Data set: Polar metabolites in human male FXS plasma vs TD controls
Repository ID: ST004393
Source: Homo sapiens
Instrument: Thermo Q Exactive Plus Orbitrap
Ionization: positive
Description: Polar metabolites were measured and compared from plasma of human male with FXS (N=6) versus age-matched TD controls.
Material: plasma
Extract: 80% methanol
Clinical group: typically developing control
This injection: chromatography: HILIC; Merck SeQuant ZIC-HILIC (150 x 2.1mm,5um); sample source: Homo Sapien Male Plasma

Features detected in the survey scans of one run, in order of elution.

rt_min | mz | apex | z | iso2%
10.42 | 105.122 | 7.2e4 | - | -
10.46 | 304.161 | 1.4e5 | - | -
10.46 | 717.203 | 9.3e4 | - | -
10.46 | 192.113 | 9.0e4 | - | -
10.46 | 118.082 | 7.6e4 | - | -
10.49 | 276.155 | 1.8e5 | - | -
10.49 | 759.940 | 1.8e5 | - | -
10.51 | 739.885 | 2.4e5 | - | -
10.51 | 268.186 | 9.9e4 | - | -
10.51 | 298.197 | 8.2e4 | - | -
10.54 | 134.117 | 8.6e4 | - | -
10.54 | 208.144 | 7.1e4 | - | -
10.54 | 125.082 | 6.5e4 | - | -
10.56 | 158.129 | 2.0e5 | - | -
10.56 | 739.810 | 1.7e5 | - | -
10.56 | 88.079 | 8.1e4 | - | -
10.58 | 124.041 | 1.3e5 | - | -
10.58 | 189.123 | 8.1e4 | - | -
10.58 | 73.085 | 5.5e4 | - | -
10.61 | 220.925 | 1.3e5 | - | -
10.61 | 759.751 | 9.1e4 | - | -
10.61 | 144.102 | 6.5e4 | - | -
10.66 | 824.697 | 8.5e4 | - | -
10.68 | 740.048 | 1.3e5 | - | -
10.68 | 118.091 | 7.2e4 | - | -
10.70 | 127.087 | 4.5e5 | - | -
10.70 | 803.249 | 1.1e5 | - | -
10.70 | 211.108 | 6.2e4 | - | -
10.73 | 720.942 | 1.5e5 | - | -
10.73 | 739.862 | 1.2e5 | - | -
10.73 | 164.920 | 9.4e4 | - | -
10.73 | 249.144 | 8.3e4 | - | -
10.75 | 315.079 | 4.5e5 | - | -
10.75 | 73.077 | 9.6e4 | - | -
10.80 | 284.196 | 1.4e5 | - | -
10.80 | 230.140 | 6.2e4 | - | -
10.85 | 160.060 | 2.1e5 | - | -
10.85 | 118.090 | 6.7e4 | - | -
10.85 | 214.099 | 6.6e4 | - | -
10.87 | 279.093 | 6.6e4 | - | -
10.87 | 159.076 | 6.0e4 | - | -
10.87 | 285.963 | 5.8e4 | - | -
10.87 | 235.092 | 5.4e4 | - | -
10.87 | 89.071 | 5.3e4 | - | -
10.87 | 204.087 | 5.0e4 | - | -
10.90 | 202.997 | 1.1e5 | - | -
10.90 | 260.001 | 8.8e4 | - | -
10.90 | 292.942 | 7.7e4 | - | -
10.90 | 166.014 | 7.3e4 | - | -
10.90 | 138.055 | 6.7e4 | - | -
10.90 | 220.916 | 6.5e4 | - | -
10.92 | 218.974 | 1.3e5 | - | -
10.92 | 295.102 | 1.0e5 | - | -
10.92 | 297.897 | 6.2e4 | - | -
10.94 | 142.938 | 2.2e5 | - | -
10.97 | 222.116 | 9.8e4 | - | -
10.99 | 759.803 | 1.7e5 | - | -
10.99 | 339.264 | 6.1e4 | - | -
10.99 | 244.023 | 5.8e4 | - | -
11.02 | 851.958 | 1.3e5 | - | -
11.02 | 316.190 | 6.5e4 | - | -
11.02 | 199.108 | 5.9e4 | - | -
11.02 | 140.070 | 4.8e4 | - | -
11.04 | 127.087 | 4.3e5 | - | -
11.04 | 657.234 | 9.0e4 | - | -
11.04 | 256.030 | 7.1e4 | - | -
11.04 | 164.128 | 5.9e4 | - | -
11.04 | 120.066 | 4.8e4 | - | -
11.07 | 759.911 | 9.5e4 | - | -
11.07 | 274.092 | 9.2e4 | - | -
11.07 | 154.097 | 5.4e4 | - | -
11.07 | 239.149 | 4.4e4 | - | -
11.09 | 236.998 | 9.9e4 | - | -
11.11 | 297.056 | 6.7e4 | - | -
11.11 | 105.106 | 6.4e4 | - | -
11.14 | 186.196 | 4.9e4 | - | -
11.14 | 161.128 | 4.4e4 | - | -
11.16 | 156.991 | 4.0e4 | - | -
11.19 | 118.091 | 6.7e4 | - | -
11.23 | 165.113 | 5.5e4 | - | -
11.23 | 131.082 | 5.3e4 | - | -
11.26 | 178.134 | 5.3e4 | - | -
11.26 | 166.064 | 4.8e4 | - | -
11.26 | 143.118 | 4.3e4 | - | -
11.28 | 119.060 | 5.2e4 | - | -
11.28 | 198.123 | 4.0e4 | - | -
11.31 | 218.984 | 8.8e4 | - | -
11.31 | 153.066 | 6.4e4 | - | -
11.31 | 137.984 | 5.6e4 | - | -
11.31 | 161.165 | 4.8e4 | - | -
11.33 | 134.081 | 6.0e4 | - | -
11.35 | 108.045 | 6.5e4 | - | -
11.35 | 105.045 | 5.0e4 | - | -
11.35 | 112.095 | 5.0e4 | - | -
11.35 | 239.160 | 4.7e4 | - | -
11.35 | 122.006 | 4.6e4 | - | -
11.38 | 759.990 | 7.2e4 | - | -
11.38 | 163.133 | 6.5e4 | - | -
11.40 | 112.112 | 6.0e4 | - | -
11.40 | 231.181 | 5.7e4 | - | -
11.40 | 182.165 | 5.5e4 | - | -
11.43 | 177.087 | 1.6e5 | - | -
11.45 | 191.139 | 1.6e5 | - | -
11.45 | 177.061 | 1.0e5 | - | -
11.45 | 105.106 | 8.8e4 | - | -
11.45 | 118.091 | 7.4e4 | - | -
11.45 | 250.176 | 6.7e4 | - | -
11.45 | 225.144 | 5.1e4 | - | -
11.47 | 142.948 | 1.0e5 | - | -
11.47 | 196.093 | 5.6e4 | - | -
11.47 | 206.025 | 5.2e4 | - | -
11.47 | 339.264 | 5.1e4 | - | -
11.50 | 255.155 | 5.5e4 | - | -
11.52 | 156.149 | 7.4e4 | - | -
11.52 | 192.113 | 6.4e4 | - | -
11.52 | 166.046 | 5.3e4 | - | -
11.52 | 197.017 | 4.9e4 | - | -
11.52 | 128.082 | 4.4e4 | - | -
11.52 | 195.134 | 4.3e4 | - | -
11.55 | 112.095 | 6.4e4 | - | -
11.55 | 311.944 | 6.1e4 | - | -
11.55 | 142.134 | 5.5e4 | - | -
11.55 | 111.044 | 5.2e4 | - | -
11.55 | 94.065 | 5.2e4 | - | -
11.57 | 220.925 | 1.2e5 | - | -
11.57 | 176.139 | 6.0e4 | - | -
11.60 | 142.105 | 4.7e4 | - | -
11.62 | 124.041 | 1.4e5 | - | -
11.62 | 230.150 | 7.8e4 | - | -
11.64 | 826.755 | 6.4e4 | - | -
11.64 | 114.128 | 5.6e4 | - | -
11.64 | 166.064 | 4.9e4 | - | -
11.67 | 138.066 | 6.6e4 | - | -
11.67 | 720.787 | 6.0e4 | - | -
11.67 | 179.154 | 5.9e4 | - | -
11.67 | 120.081 | 5.0e4 | - | -
11.69 | 189.134 | 1.5e5 | - | -
11.69 | 74.099 | 5.0e4 | - | -
11.69 | 178.134 | 4.9e4 | - | -
11.69 | 357.249 | 4.7e4 | - | -
11.72 | 739.967 | 1.1e5 | - | -
11.72 | 129.139 | 6.5e4 | - | -
11.72 | 134.081 | 6.5e4 | - | -
11.72 | 452.880 | 6.4e4 | - | -
11.74 | 211.107 | 5.2e4 | - | -
11.76 | 979.719 | 8.1e4 | - | -
11.76 | 203.006 | 7.9e4 | - | -
11.76 | 89.073 | 6.2e4 | - | -
11.76 | 137.984 | 6.0e4 | - | -
11.76 | 118.083 | 5.9e4 | - | -
11.79 | 152.070 | 7.5e4 | - | -
11.79 | 118.091 | 6.5e4 | - | -
11.81 | 94.065 | 5.4e4 | - | -
11.84 | 908.939 | 9.1e4 | - | -
11.84 | 131.082 | 5.3e4 | - | -
11.86 | 144.102 | 8.6e4 | - | -
11.86 | 239.160 | 4.4e4 | - | -
11.88 | 256.983 | 5.3e4 | - | -
11.91 | 73.085 | 7.1e4 | - | -
11.91 | 123.092 | 6.4e4 | - | -
11.91 | 230.140 | 5.1e4 | - | -
11.91 | 72.045 | 4.6e4 | - | -
11.93 | 119.085 | 9.5e4 | - | -
11.93 | 222.112 | 6.4e4 | - | -
11.96 | 311.944 | 6.7e4 | - | -
11.96 | 134.117 | 5.1e4 | - | -
11.98 | 88.074 | 8.1e4 | - | -
11.98 | 140.082 | 4.7e4 | - | -
12.01 | 189.123 | 6.4e4 | - | -
12.03 | 375.937 | 6.1e4 | - | -
12.05 | 780.853 | 9.8e4 | - | -
12.05 | 118.123 | 5.4e4 | - | -
12.05 | 105.045 | 5.1e4 | - | -
12.08 | 124.041 | 1.2e5 | - | -
12.08 | 780.910 | 8.9e4 | - | -
12.08 | 112.095 | 7.1e4 | - | -
12.08 | 120.066 | 4.9e4 | - | -
12.08 | 178.134 | 4.4e4 | - | -
12.10 | 118.090 | 7.3e4 | - | -
12.10 | 156.991 | 5.3e4 | - | -
12.13 | 128.953 | 1.9e5 | - | -
12.13 | 119.085 | 7.9e4 | - | -
12.13 | 452.880 | 7.8e4 | - | -
12.13 | 279.093 | 6.4e4 | - | -
12.13 | 176.118 | 4.4e4 | - | -
12.13 | 138.091 | 4.4e4 | - | -
12.15 | 122.006 | 5.9e4 | - | -
12.17 | 759.913 | 1.3e5 | - | -
12.17 | 114.078 | 4.6e4 | - | -
12.20 | 739.940 | 1.0e5 | - | -
12.20 | 155.154 | 6.0e4 | - | -
12.20 | 239.149 | 4.0e4 | - | -
12.22 | 114.128 | 5.7e4 | - | -
12.22 | 141.121 | 5.1e4 | - | -
12.29 | 119.085 | 1.0e5 | - | -
12.29 | 129.055 | 5.0e4 | - | -
12.32 | 165.113 | 6.3e4 | - | -
12.32 | 131.081 | 5.5e4 | - | -
12.37 | 979.831 | 9.8e4 | - | -
12.37 | 915.575 | 7.9e4 | - | -
